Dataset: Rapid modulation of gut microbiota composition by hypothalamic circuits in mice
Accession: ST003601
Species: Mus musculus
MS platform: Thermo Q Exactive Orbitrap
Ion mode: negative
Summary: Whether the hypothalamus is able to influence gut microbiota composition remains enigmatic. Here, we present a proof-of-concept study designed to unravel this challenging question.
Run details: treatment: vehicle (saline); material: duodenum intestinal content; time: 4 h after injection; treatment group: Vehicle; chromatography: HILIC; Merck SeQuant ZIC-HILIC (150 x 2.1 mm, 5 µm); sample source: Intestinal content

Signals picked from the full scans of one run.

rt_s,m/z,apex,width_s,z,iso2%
838,165.0760,3.4e4,19,-,-
838,168.9821,2.6e4,45,-,-
841,160.8431,4.4e5,39,-,-
841,162.8402,3.9e5,39,-,-
841,71.0139,2.6e5,26,-,-
841,197.0230,1.9e5,48,-,-
841,215.0334,1.0e5,48,-,-
841,140.0131,7.9e4,83,-,-
841,107.9951,5.1e4,48,-,-
841,221.9033,4.8e4,48,-,-
841,121.9453,4.7e4,29,-,-
844,187.8618,3.5e5,39,-,-
844,129.9770,3.2e5,55,-,-
844,86.0000,3.2e5,58,-,-
844,235.9539,2.9e5,42,-,-
844,189.8588,2.0e5,32,-,-
844,399.0464,1.0e5,13,-,-
844,172.9587,1.0e5,61,-,-
844,174.0029,9.9e4,35,-,-
844,164.9580,9.3e4,51,-,-
844,217.9923,8.1e4,51,-,-
844,130.9586,7.9e4,42,-,-
844,94.9726,6.6e4,141,-,-
844,258.9155,6.2e4,32,-,-
844,82.9466,5.9e4,61,-,-
844,116.9299,5.9e4,51,-,-
844,415.2704,4.5e4,154,-,-
844,191.8561,3.9e4,29,-,-
844,121.0055,3.8e4,45,-,-
844,159.8797,3.6e4,32,-,-
844,171.0673,3.3e4,39,-,-
844,240.9108,3.2e4,32,-,-
844,207.9192,3.1e4,35,-,-
844,666.1626,2.9e4,45,-,-
847,140.9873,4.2e5,163,-,-
847,158.0581,2.8e5,257,-,-
847,242.0521,1.6e5,51,-,-
847,182.9827,1.5e5,32,-,-
847,157.0128,1.4e5,48,-,-
847,357.2508,1.3e5,23,-,-
847,90.9857,7.4e4,170,-,-
847,188.9340,3.8e4,51,-,-
850,68.9958,4.2e5,45,-,-
850,218.0787,3.0e5,13,-,-
850,113.0564,1.3e5,209,-,-
850,232.9317,1.2e5,55,-,-
850,142.9829,9.3e4,29,-,-
850,203.9373,8.9e4,55,-,-
850,779.2104,8.5e4,19,-,-
850,458.2986,7.4e4,13,-,-
850,96.0099,6.7e4,147,-,-
850,236.0052,5.0e4,45,-,-
850,114.9911,4.5e4,51,-,-
850,126.9062,4.1e4,39,-,-
850,210.9321,3.9e4,42,-,-
850,164.0293,3.3e4,55,-,-
850,185.0576,3.1e4,42,-,-
850,225.0811,3.1e4,32,-,-
850,173.0829,3.0e4,23,-,-
854,71.0139,2.9e5,13,-,-
854,439.2309,2.0e5,13,-,-
854,119.9483,1.1e5,42,-,-
854,159.9730,9.4e4,42,-,-
854,157.9773,9.3e4,32,-,-
854,565.0484,8.1e4,13,-,-
854,214.8805,7.9e4,26,-,-
854,197.9638,6.6e4,42,-,-
854,130.0634,6.2e4,122,-,-
854,118.9053,5.3e4,51,-,-
854,194.9249,5.3e4,32,-,-
854,153.0317,4.9e4,51,-,-
854,299.2591,3.5e4,35,-,-
854,185.0130,3.1e4,61,-,-
857,224.0416,2.6e5,51,1,-
857,248.9218,1.9e5,51,-,-
857,166.9947,1.6e5,331,-,-
857,180.0604,1.2e5,42,-,-
857,207.0554,1.1e5,26,-,-
857,91.0221,9.3e4,35,-,-
857,248.9602,6.6e4,39,-,-
857,251.0773,5.1e4,61,-,-
857,226.9966,4.9e4,48,-,-
857,88.0045,4.9e4,64,-,-
857,84.9912,4.5e4,58,-,-
857,514.2836,4.0e4,35,-,-
860,119.0362,8.7e5,189,-,-
860,711.2221,5.2e5,22,-,-
860,135.0326,4.8e5,77,-,-
860,75.0090,4.8e5,42,-,-
860,224.0781,4.4e5,39,-,-
860,121.0307,2.2e5,234,-,-
860,181.0727,2.2e5,122,-,-
860,91.0147,1.5e5,38,-,-
860,209.0558,1.1e5,35,-,-
860,227.0777,1.0e5,90,-,-
860,701.1932,9.1e4,32,-,-
860,229.0056,8.8e4,42,-,-
860,135.0464,7.4e4,13,-,-
860,154.0522,6.8e4,38,-,-
860,311.2228,6.2e4,77,-,-
